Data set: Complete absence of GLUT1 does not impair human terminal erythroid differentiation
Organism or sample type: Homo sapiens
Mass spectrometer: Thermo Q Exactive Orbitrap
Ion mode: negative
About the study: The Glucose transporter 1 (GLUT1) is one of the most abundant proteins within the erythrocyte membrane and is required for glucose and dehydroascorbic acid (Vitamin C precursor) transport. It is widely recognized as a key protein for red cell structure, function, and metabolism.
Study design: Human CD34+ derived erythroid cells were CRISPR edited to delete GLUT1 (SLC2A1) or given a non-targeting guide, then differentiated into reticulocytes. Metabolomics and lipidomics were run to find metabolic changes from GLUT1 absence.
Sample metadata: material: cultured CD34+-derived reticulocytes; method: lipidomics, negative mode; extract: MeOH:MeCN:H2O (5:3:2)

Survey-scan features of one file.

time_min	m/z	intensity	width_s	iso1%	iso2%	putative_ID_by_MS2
0.15	146.965	4.3e5	7	-	-
0.22	191.019	6.7e7	3	-	-
0.22	306.076	5.0e7	3	-	-
0.22	302.052	4.6e7	3	12	-	C11H12NO9-
0.22	320.062	4.4e7	3	12	-	C11H14NO10-
0.22	240.051	1.7e7	3	11	-
0.22	264.952	9.8e6	3	-	-
0.22	426.022	7.0e6	3	-	-
0.22	505.988	6.9e6	6	-	-
0.22	338.988	5.0e6	4	-	-
0.22	346.056	3.6e6	3	-	-
0.22	284.041	2.8e6	3	-	-
0.22	286.934	2.7e6	3	-	-
0.22	304.078	2.7e6	3	-	-
0.22	166.974	2.7e6	4	-	-
0.22	360.971	1.4e6	5	-	-
0.22	527.970	1.4e6	5	-	-
0.23	295.050	9.5e7	3	8	35
0.23	342.044	1.1e7	3	-	-	C11H13NNaO10-
0.23	134.893	9.9e6	3	-	-
0.23	353.009	7.8e6	3	-	-
0.23	355.006	5.6e6	3	-	-
0.23	146.045	4.3e6	4	-	-
0.23	218.103	3.7e6	3	-	-
0.23	136.890	3.4e6	3	-	-
0.23	145.061	3.1e6	4	-	-
0.23	377.086	2.3e6	3	-	-
0.23	417.155	2.3e6	4	-	-
0.23	513.146	2.1e6	3	-	-
0.23	237.081	1.9e6	3	-	-
0.23	161.045	1.4e6	17	-	-
0.23	154.927	1.3e6	4	-	-
0.23	128.034	1.3e6	3	-	-
0.23	358.018	1.3e6	4	-	-
0.23	135.894	1.1e6	3	-	-
0.23	364.026	9.1e5	4	-	-
0.23	344.032	8.6e5	6	-	-
0.23	237.075	6.8e5	4	-	-
0.23	149.044	6.4e5	6	-	-
0.23	237.472	6.3e5	3	-	-
0.23	345.653	5.9e5	3	-	-
0.23	308.916	5.9e5	8	-	-
0.23	168.027	3.7e5	5	-	-
0.23	200.055	3.0e5	5	-	-
0.25	215.032	1.2e8	4	6	33
0.25	311.024	9.5e6	4	8	41
0.25	179.055	6.8e6	6	8	-
0.25	245.093	4.9e6	6	16	-
0.25	428.938	3.1e6	4	-	-
0.25	368.983	2.9e6	4	-	-
0.25	370.980	2.3e6	4	-	-
0.25	377.053	1.3e6	5	-	-
0.25	435.012	9.1e5	4	-	-
0.25	450.986	8.7e5	5	-	-
0.25	504.869	8.5e5	4	-	-
0.25	203.020	8.1e5	5	-	-
0.25	234.869	7.1e5	4	-	-
0.25	379.050	4.9e5	8	-	-
0.26	354.911	2.2e6	5	-	-
0.26	256.934	2.2e6	4	-	-
0.26	198.975	2.1e6	5	-	-
0.26	338.937	2.0e6	4	-	-
0.26	181.071	1.5e6	5	-	-
0.26	356.908	1.5e6	4	-	-
0.26	330.867	1.4e6	4	-	-
0.26	272.908	1.4e6	4	-	-
0.26	475.030	1.3e6	5	-	-
0.26	340.934	1.2e6	4	-	-
0.26	258.931	1.1e6	4	-	-
0.26	436.914	1.1e6	5	-	-
0.26	459.057	9.9e5	5	-	-
0.26	258.913	9.7e5	5	-	-
0.26	274.905	9.3e5	4	-	-
0.26	346.841	8.1e5	4	-	-
0.26	200.972	8.0e5	5	-	-
0.26	438.911	7.9e5	4	-	-
0.26	143.034	7.2e5	6	-	-
0.26	420.941	7.1e5	4	-	-
0.26	532.989	6.9e5	4	-	-
0.26	348.838	6.6e5	4	-	-
0.26	393.027	6.0e5	5	-	-
0.26	541.059	5.3e5	6	-	-
0.26	466.959	4.1e5	4	-	-
0.26	461.054	3.9e5	5	-	-
0.26	250.843	3.9e5	5	-	-
0.26	131.034	2.4e5	8	-	-
0.26	127.050	2.1e5	8	-	-
0.28	319.095	2.0e7	6	10	4
0.28	387.026	8.5e6	5	11	-
0.28	335.069	4.0e6	6	11	9
0.28	280.979	3.9e6	5	6	35
0.28	469.029	3.2e6	5	-	-
0.28	378.956	2.9e6	6	10	-
0.28	401.098	2.7e6	6	18	-
0.28	362.982	2.6e6	5	-	-
0.28	296.953	2.2e6	6	-	-
0.28	298.932	2.0e6	5	-	-
0.28	499.075	1.8e6	6	16	-
0.28	483.101	1.7e6	4	19	-
0.28	394.930	1.7e6	5	-	-
0.28	282.958	1.5e6	6	-	-
0.28	178.972	1.5e6	9	-	-
0.28	558.936	1.5e6	5	-	-
0.28	460.959	1.4e6	6	-	-
0.28	417.072	1.4e6	5	-	-
0.28	476.933	1.3e6	5	-	-
0.28	581.078	1.2e6	5	-	-
0.28	239.077	1.2e6	5	-	-
0.28	551.033	1.2e6	5	-	-
0.28	542.962	1.2e6	5	-	-
0.28	327.096	1.1e6	4	-	-
0.28	380.935	9.5e5	5	-	-
0.28	364.978	9.3e5	5	-	-
0.28	312.927	8.4e5	5	-	-
0.28	156.027	7.9e5	4	-	-
0.28	274.887	7.9e5	6	-	-
0.28	557.033	7.8e5	5	-	-
0.28	227.065	7.8e5	5	-	-
0.28	663.081	7.5e5	5	-	-
0.28	132.945	7.1e5	6	-	-
0.28	396.927	6.9e5	5	-	-
0.28	560.933	6.7e5	5	-	-
0.28	478.930	6.6e5	5	-	-
0.28	616.894	6.6e5	4	-	-
0.28	462.956	6.2e5	5	-	-
0.28	624.965	6.0e5	5	-	-
0.28	632.869	5.7e5	5	-	-
0.28	462.938	5.2e5	5	-	-
0.28	314.924	4.6e5	5	-	-
0.28	544.959	4.4e5	5	-	-
0.28	642.939	4.3e5	5	-	-
0.28	634.868	4.2e5	4	-	-
0.28	324.890	4.1e5	7	-	-
0.28	698.898	4.0e5	4	-	-
0.28	647.107	3.7e5	4	-	-
0.28	372.864	3.6e5	6	-	-
0.28	714.873	3.6e5	5	-	-
0.28	716.871	3.6e5	5	-	-
0.28	194.946	3.2e5	7	-	-
0.28	737.014	3.2e5	5	-	-
0.28	216.928	3.0e5	6	-	-
0.28	454.868	2.8e5	5	-	-
0.28	134.942	2.6e5	5	-	-
0.28	790.802	2.6e5	4	-	-
0.28	575.006	2.6e5	4	-	-
0.28	439.053	2.5e5	5	-	-
0.28	700.897	2.5e5	4	-	-
0.28	195.087	2.4e5	4	-	-
0.28	446.964	2.3e5	5	-	-
0.28	592.881	2.3e5	7	-	-
0.31	141.016	4.4e7	7	5	1
0.31	305.023	1.2e7	6	9	-
0.31	223.020	8.7e6	6	7	-
0.31	156.990	6.3e6	7	4	7
0.31	403.000	6.1e6	5	12	7
0.31	320.997	6.0e6	5	9	7
0.31	418.974	3.6e6	5	11	12
0.31	485.003	3.4e6	5	-	-
0.31	500.977	2.8e6	5	13	13
0.31	238.994	2.2e6	5	8	-
0.31	582.980	2.2e6	5	16	-
0.31	336.971	2.0e6	5	10	-
0.31	567.006	2.0e6	5	-	-
0.31	598.954	1.4e6	5	-	-
0.31	664.984	1.3e6	4	-	-
0.31	516.951	1.2e6	5	-	-
0.31	434.948	1.1e6	5	-	-
0.31	680.958	9.6e5	4	-	-
0.31	574.910	9.2e5	5	-	-
0.31	649.010	8.9e5	5	-	-
0.31	656.913	8.8e5	5	-	-
0.31	515.049	8.8e5	5	-	-
0.31	640.939	8.2e5	5	-	-
0.31	597.052	8.0e5	5	-	-
0.31	492.907	7.7e5	5	-	-
0.31	314.906	7.6e5	6	-	-
0.31	396.909	6.7e5	6	-	-
0.31	746.984	6.1e5	7	-	-
0.31	679.055	6.0e5	5	-	-
0.31	762.959	5.8e5	7	-	-
0.31	576.908	5.5e5	5	-	-
0.31	614.928	5.5e5	4	-	-
0.31	410.904	5.3e5	6	-	-
0.31	722.942	5.0e5	5	-	-
0.31	754.891	4.7e5	4	-	-
0.31	171.102	4.4e5	6	-	-
0.31	696.932	4.4e5	4	-	-
0.31	590.883	4.3e5	7	-	-
0.31	494.903	3.9e5	6	-	-
0.31	778.935	3.6e5	4	-	-
0.31	412.901	3.6e5	5	-	-
0.31	352.945	3.4e5	4	-	-
0.31	302.908	3.3e5	13	-	-
0.31	600.952	3.1e5	4	-	-
0.31	518.949	3.0e5	4	-	-
0.31	254.968	2.9e5	5	-	-
0.31	412.883	2.5e5	4	-	-
0.31	366.014	2.5e5	5	-	-
0.31	154.061	2.2e5	8	-	-
0.33	360.989	2.7e5	4	-	-
0.33	259.073	2.5e5	8	-	-
0.37	313.120	2.4e5	6	-	-
0.38	145.097	2.4e5	9	-	-
0.40	242.176	8.3e5	3	13	-	C13H24NO3-
0.40	235.076	4.0e5	18	9	-
0.42	144.044	5.8e5	4	10	-
0.43	129.091	2.5e5	5	-	-
0.46	237.149	2.6e5	3	16	-
0.47	259.074	2.2e5	4	14	-
0.47	221.118	6.7e6	3	14	1
0.47	303.121	3.5e5	3	17	-
0.50	269.176	2.5e5	4	17	-
0.50	327.181	2.3e5	4	18	-
0.55	329.143	4.7e5	4	18	5
0.57	162.055	2.5e5	4	-	-
0.63	309.171	1.3e6	4	19	2
0.69	241.085	3.2e5	4	12	7
0.70	143.107	1.7e7	5	0	-
0.70	144.110	1.6e6	5	4	-
0.70	225.110	1.3e6	4	12	-
0.75	255.079	3.8e5	5	13	35
0.81	309.171	1.6e6	6	19	2	C17H25O5-
0.87	192.066	2.9e5	9	-	-
0.90	209.154	3.0e5	4	14	-
0.95	249.113	2.2e5	4	-	-
0.96	339.181	5.5e5	5	20	3
0.98	217.086	1.7e6	4	13	-
0.99	293.176	4.1e7	4	19	2
0.99	236.105	1.4e7	4	14	1
0.99	391.153	5.4e5	4	19	6
0.99	587.359	3.4e5	3	31	-
0.99	192.115	2.6e5	4	19	-
0.99	351.134	2.5e5	4	23	32
0.99	291.160	2.3e5	4	17	88
1.00	221.154	9.0e6	4	15	1	C14H21O2-
1.00	220.146	1.7e6	4	-	-
1.00	375.179	1.7e6	4	23	3
1.00	329.152	4.9e5	4	19	33
1.00	136.890	4.0e5	16	-	-
1.00	393.101	3.3e5	4	24	-
1.01	277.181	4.6e5	5	22	-
1.01	180.859	2.8e5	29	-	-
1.01	134.893	1.0e6	18	-	-
1.01	177.859	2.2e5	27	-	-
1.03	237.091	7.0e6	8	8	4
1.03	306.076	3.5e5	9	13	-
1.03	319.094	3.5e5	7	11	-
1.09	195.138	4.6e5	4	13	-
1.09	239.129	3.8e5	4	12	-
1.14	318.980	3.1e5	3	7	-
1.16	407.280	7.0e5	3	27	4
1.18	673.187	2.3e6	3	40	8
1.18	1227.339	3.0e5	3	85	36
1.19	157.122	6.9e6	4	10	-
1.22	263.165	5.5e5	3	15	-
1.30	293.176	6.6e5	3	18	-	C17H25O4-
1.30	249.149	9.4e5	3	16	-
1.32	223.134	2.7e6	3	13	1	C13H19O3-
1.32	195.138	2.4e5	3	13	-
1.37	259.137	5.0e5	3	11	4
1.37	275.165	4.0e5	3	18	-
1.37	247.170	3.6e5	3	16	-	C16H23O2-
1.41	241.056	2.3e5	3	-	-
1.41	223.028	5.3e6	3	1	10
1.41	239.059	2.2e6	3	-	-
1.41	224.027	6.7e5	3	10	7
1.41	240.058	2.8e5	3	8	7
1.42	368.977	5.9e5	2	8	-
1.42	412.967	2.2e5	2	-	-
1.43	317.179	1.5e6	2	17	3
1.47	201.025	1.5e6	115	-	-
1.47	247.170	1.0e7	4	17	-
1.47	265.181	6.5e6	3	18	-
1.49	275.165	3.9e6	4	17	-
1.49	599.331	4.2e5	3	-	-
1.51	277.181	2.1e9	4	19	2
1.51	577.351	1.1e7	3	40	10
1.51	213.572	8.2e6	4	-	-
1.51	205.159	7.6e6	4	11	-
1.51	231.175	7.4e6	4	12	4
1.51	359.184	6.1e6	4	18	-
1.51	277.662	4.7e6	4	19	-
1.51	593.325	3.9e6	4	-	-
1.51	233.191	3.6e6	4	21	-
1.51	276.704	3.1e6	4	-	-
1.51	377.106	3.1e6	3	-	-
1.51	299.162	2.6e6	4	22	-
1.51	315.136	2.4e6	4	11	-
1.51	362.158	2.2e6	4	-	-
1.51	293.176	1.7e6	4	11	-	C17H25O4-
1.51	211.556	1.5e6	4	-	-
1.51	291.160	1.4e6	4	-	-
1.51	454.140	1.1e6	4	26	-
1.51	232.184	1.0e6	4	-	-
1.51	378.132	9.6e5	4	-	-
1.51	453.142	9.1e5	4	-	-
1.51	419.192	8.2e5	4	24	-
1.51	672.306	6.6e5	4	-	-
1.51	435.169	6.0e5	4	-	-
1.51	309.171	5.9e5	6	-	-
1.51	671.307	5.5e5	4	-	-
1.51	175.112	5.2e5	3	-	-
1.51	375.158	4.8e5	4	-	-
1.51	221.118	4.5e5	4	-	-
1.51	220.147	4.4e5	4	-	-
1.51	335.222	3.3e5	7	-	-
1.51	397.139	3.0e5	4	-	-
1.51	436.172	2.9e5	4	-	-
1.51	221.154	2.6e5	4	-	-
1.53	211.133	3.6e5	5	-	-
1.53	311.223	2.4e5	7	-	-
1.58	209.154	3.9e6	3	13	1
1.58	249.149	4.4e5	2	15	-
1.58	146.965	6.9e5	91	-	-
1.59	171.138	4.4e6	3	11	-
1.60	291.197	5.7e5	3	18	-
1.64	143.107	4.7e5	4	-	-
1.64	275.166	4.5e5	3	21	-
1.65	289.181	7.3e5	2	19	-	C18H25O3-
1.67	263.165	7.1e5	2	14	-
1.69	235.973	1.9e6	106	-	-
1.69	234.976	1.3e6	116	7	-
1.69	351.120	9.5e5	5	19	2
1.69	339.120	6.5e5	5	17	-
1.70	395.243	1.1e8	2	25	4
1.70	458.239	9.3e6	2	26	5
1.70	431.220	3.8e6	2	24	28
1.70	217.003	1.4e6	122	-	-
1.70	479.276	1.2e6	2	29	4
1.70	158.974	1.1e6	25	-	-
1.70	477.247	7.8e5	2	26	-
1.70	391.286	7.2e5	3	25	-
1.70	525.249	3.6e5	6	36	-
1.70	396.060	2.4e5	2	-	-
1.71	393.228	2.6e6	3	25	20
1.71	203.022	2.2e5	112	10	-
1.75	351.218	1.4e6	2	21	-
1.76	194.082	2.1e5	3	9	-
1.77	171.138	7.4e5	8	-	-
1.77	293.176	7.2e5	3	19	-	C17H25O4-
1.80	271.228	3.4e5	14	19	-
1.83	265.148	2.8e6	3	13	4
1.86	377.234	2.6e5	2	-	-
1.87	297.153	2.5e6	3	17	4
1.87	185.154	8.9e5	4	11	-
1.90	291.197	2.3e5	2	21	-
1.91	295.228	4.7e5	3	21	-
1.93	313.079	4.4e5	3	-	-
1.93	297.047	2.6e5	3	-	-
1.95	269.212	4.9e5	18	17	-
1.95	309.174	4.6e5	3	15	-
1.97	233.154	8.6e5	3	15	-
1.97	497.291	2.2e5	3	31	-
1.99	506.349	3.0e5	3	29	5
2.00	353.200	3.0e5	2	17	-
2.00	321.220	2.3e5	3	18	-
2.01	311.169	7.0e6	3	19	4
2.02	544.268	2.8e5	2	29	-
2.03	376.226	7.8e5	10	20	2
2.08	421.227	4.5e5	2	24	-
2.08	507.273	2.2e5	2	26	-
2.09	199.170	6.9e6	3	13	1
2.10	329.161	2.8e6	2	18	5
2.10	273.135	1.8e6	2	8	6
2.10	389.182	5.8e5	2	21	-
2.10	333.156	2.1e5	2	16	-
2.11	293.179	1.2e6	2	14	5
2.13	325.184	7.6e6	3	20	4
2.13	243.899	1.0e6	39	-	-
2.13	245.895	3.9e5	39	-	-
2.13	244.897	3.9e5	34	4	4
2.13	271.228	2.9e5	3	18	-
2.13	198.904	2.1e5	35	-	-
2.16	533.289	2.4e5	4	25	-
2.17	666.060	7.2e5	3	46	13
2.17	539.338	3.5e5	2	32	8
2.20	279.233	3.0e5	2	19	-
2.21	378.241	5.1e6	7	21	2
2.21	602.348	3.6e5	3	35	8
2.21	450.263	2.7e5	3	25	-
2.21	225.186	2.4e5	4	16	-
2.22	149.008	3.3e5	3	-	-
2.23	165.040	4.7e5	3	-	-
2.23	509.288	2.7e5	5	-	-
2.23	450.359	2.2e5	3	28	-
2.23	539.338	7.7e5	3	31	7
2.23	524.278	2.8e5	5	32	-
2.23	638.331	2.8e5	3	31	8
2.25	500.278	3.9e6	4	28	5
2.25	297.244	6.5e5	10	21	2
2.26	339.200	4.9e6	3	21	4
2.26	578.346	1.7e6	3	33	6
2.26	213.185	8.8e5	7	13	-
2.29	528.273	4.6e5	3	28	-
2.30	526.294	5.6e5	6	27	-
2.31	205.159	5.9e6	3	15	1
2.31	599.359	3.0e6	2	38	10
2.31	662.355	1.4e6	2	38	8
2.31	158.974	8.2e5	14	-	-
2.31	380.257	6.3e5	10	20	2
